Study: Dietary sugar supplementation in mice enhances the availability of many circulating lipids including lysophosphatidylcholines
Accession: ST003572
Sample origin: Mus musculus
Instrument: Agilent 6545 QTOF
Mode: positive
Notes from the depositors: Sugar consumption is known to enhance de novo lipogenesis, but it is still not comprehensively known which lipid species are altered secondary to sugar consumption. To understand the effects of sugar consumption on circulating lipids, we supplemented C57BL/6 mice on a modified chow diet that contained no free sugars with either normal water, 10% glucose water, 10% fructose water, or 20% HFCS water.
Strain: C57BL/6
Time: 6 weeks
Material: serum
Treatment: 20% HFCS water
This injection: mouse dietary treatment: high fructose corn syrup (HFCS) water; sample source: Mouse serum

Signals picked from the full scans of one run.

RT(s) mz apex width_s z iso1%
42 412.9 4.1e2 5 - -
46 588.8 4.4e2 10 - -
52 412.9 3.6e2 16 - -
58 804.5 3.4e2 12 - -
60 440.9 3.6e2 26 - -
60 487.4 3.5e2 12 - -
62 242.9 4.1e2 15 - -
63 760.5 4.0e2 2 - -
70 1254.7 3.5e2 6 - -
76 322.1 8.4e2 2 - -
76 361.3 3.8e2 3 - -
77 385.3 2.4e3 4 - -
77 768.5 1.2e3 3 1 39
77 362.8 7.6e2 3 - -
77 193.1 6.8e2 4 - -
77 243.2 1.2e3 5 - -
77 1100.3 6.7e2 5 1 72
77 325.1 4.7e2 4 - -
77 1347.2 4.5e2 3 - -
77 202.1 3.5e2 7 - -
77 499.4 3.3e2 3 - -
78 995.3 1.6e3 5 1 40
78 1171.3 1.6e3 5 1 41
78 1153.4 4.4e2 5 - -
78 199.1 3.9e2 3 - -
79 206.1 1.3e3 2 - -
79 182.1 6.8e2 5 - -
79 150.1 5.1e2 4 - -
79 159.1 2.3e3 4 - -
79 233.1 1.1e3 6 1 26
79 171.1 8.7e2 2 - -
79 585.4 3.8e2 3 - -
80 150.1 2.3e3 4 - -
80 248.2 2.3e3 4 1 24
80 154.1 1.6e3 3 - -
80 176.1 9.9e2 3 - -
80 229.1 3.9e2 5 - -
80 224.1 3.7e2 5 - -
80 158.1 1.3e3 2 - -
80 185.1 1.3e3 3 - -
80 241.2 1.2e3 3 - -
80 220.9 8.1e2 2 - -
80 181.1 6.9e2 4 - -
80 153.1 6.5e2 3 - -
80 196.1 5.5e2 8 - -
80 169.1 5.2e2 2 - -
80 188.1 4.6e2 4 - -
80 197.1 4.6e2 3 - -
80 201.1 4.3e2 2 - -
80 227.1 3.9e2 6 - -
80 208.1 3.8e2 3 - -
80 577.9 3.4e2 3 - -
81 232.2 2.1e3 2 1 15
81 305.2 1.5e3 2 - -
81 167.1 1.3e3 3 - -
81 599.4 1.2e3 3 1 31
81 174.1 9.5e2 5 - -
81 247.1 8.4e2 2 - -
81 170.1 8.3e2 3 - -
81 207.1 7.2e2 2 - -
81 198.1 6.8e2 3 - -
81 555.3 6.5e2 7 - -
81 174.1 6.4e2 6 - -
81 151.1 6.2e2 10 - -
81 290.2 5.7e2 6 - -
81 219.1 5.2e2 21 - -
81 210.1 5.2e2 5 - -
81 253.1 5.0e2 9 - -
81 414.8 4.8e2 3 - -
81 193.1 4.6e2 7 - -
81 404.2 4.1e2 5 - -
81 199.1 4.0e2 5 - -
81 238.2 4.0e2 5 - -
81 178.1 3.8e2 3 - -
81 848.5 3.7e2 9 - -
81 187.1 3.6e2 3 - -
81 696.4 2.2e3 6 1 33
81 229.2 2.2e3 7 1 17
81 261.1 1.9e3 2 - -
81 154.1 1.5e3 3 - -
81 166.1 1.4e3 7 - -
81 490.3 1.3e3 6 - -
81 152.1 1.2e3 6 - -
81 171.1 1.1e3 5 - -
81 154.1 1.1e3 4 - -
81 446.3 1.1e3 7 - -
81 235.2 1.0e3 5 - -
81 578.3 9.8e2 5 - -
81 784.5 9.3e2 5 1 38
81 182.1 8.7e2 4 - -
81 302.2 8.7e2 6 - -
81 153.1 8.5e2 5 - -
81 489.3 8.3e2 6 - -
81 169.1 7.7e2 5 - -
81 533.3 6.8e2 6 - -
81 297.1 6.5e2 5 - -
81 577.4 6.5e2 4 - -
81 467.3 6.3e2 3 - -
81 183.1 5.5e2 4 - -
81 187.1 5.4e2 6 - -
81 213.1 4.7e2 9 - -
81 222.1 4.6e2 7 - -
81 264.9 4.4e2 3 - -
81 187.1 4.3e2 3 - -
81 226.2 4.2e2 3 - -
81 682.4 4.0e2 6 - -
81 621.4 3.9e2 4 - -
81 189.1 3.8e2 6 - -
81 251.1 3.6e2 8 - -
81 548.3 3.6e2 6 - -
81 179.1 3.5e2 9 - -
81 225.1 3.4e2 4 - -
81 189.1 3.3e2 2 - -
81 467.8 3.3e2 3 - -
82 319.1 2.3e3 6 - -
82 275.1 2.2e3 6 1 27
82 151.1 1.4e3 7 - -
82 363.1 1.4e3 3 - -
82 740.5 1.3e3 5 - -
82 534.3 1.2e3 5 - -
82 451.2 9.4e2 4 - -
82 153.1 9.0e2 6 - -
82 284.2 7.6e2 2 - -
82 495.2 7.4e2 5 - -
82 622.4 6.9e2 5 - -
82 179.1 6.6e2 8 - -
82 638.4 6.6e2 5 - -
82 196.1 6.5e2 4 - -
82 828.5 5.7e2 6 - -
82 180.1 5.6e2 4 - -
82 210.2 5.6e2 5 - -
82 212.1 5.5e2 7 - -
82 511.3 5.5e2 3 - -
82 401.3 5.5e2 5 - -
82 210.1 5.3e2 4 - -
82 157.1 5.0e2 10 - -
82 341.2 4.7e2 4 - -
82 872.5 4.6e2 5 - -
82 198.1 4.4e2 4 - -
82 197.2 4.4e2 4 - -
82 190.1 4.3e2 6 - -
82 252.2 4.1e2 4 - -
82 710.4 3.5e2 3 - -
82 309.2 3.4e2 8 - -
82 235.2 2.3e3 4 1 19
82 217.1 1.8e3 3 - -
82 191.0 1.3e3 6 - -
82 194.1 1.0e3 3 - -
82 180.1 1.0e3 6 - -
82 184.1 1.0e3 4 - -
82 445.3 8.6e2 5 - -
82 407.2 8.4e2 5 - -
82 155.2 6.5e2 6 - -
82 666.4 5.2e2 5 - -
82 207.1 5.1e2 11 - -
82 165.1 4.9e2 5 - -
82 172.1 4.8e2 7 - -
82 253.1 4.3e2 2 - -
82 198.2 3.7e2 6 - -
82 220.1 3.5e2 2 - -
82 168.1 3.4e2 7 - -
82 507.3 3.4e2 5 - -
82 595.4 3.3e2 6 - -
83 214.1 1.8e3 3 1 24
83 247.1 1.5e3 4 - -
83 152.1 8.7e2 5 - -
83 358.2 8.6e2 7 - -
83 402.2 8.5e2 7 - -
83 226.1 7.7e2 4 - -
83 297.2 6.6e2 6 - -
83 539.3 6.6e2 5 - -
83 460.3 5.2e2 2 - -
83 167.2 4.9e2 4 - -
83 555.4 4.8e2 3 - -
83 181.2 4.1e2 2 - -
83 173.1 3.9e2 5 - -
83 477.3 2.2e3 7 - -
83 613.3 1.7e3 5 - -
83 158.1 1.2e3 6 - -
83 195.1 1.2e3 6 - -
83 511.3 7.2e2 7 - -
83 526.4 6.7e2 5 - -
83 547.3 5.4e2 7 - -
83 745.4 4.9e2 4 - -
83 583.3 4.9e2 4 - -
83 741.5 4.6e2 5 - -
83 235.1 4.3e2 5 - -
83 370.7 4.2e2 4 - -
83 228.1 4.0e2 5 - -
83 209.1 3.8e2 8 - -
83 348.1 3.5e2 3 - -
83 158.2 3.4e2 2 - -
83 213.1 3.4e2 5 - -
83 526.9 3.3e2 4 - -
84 569.3 2.6e3 5 1 32
84 657.4 1.2e3 5 1 36
84 150.1 1.0e3 8 - -
84 506.3 9.8e2 7 - -
84 503.3 8.7e2 7 1 49
84 701.4 8.2e2 4 - -
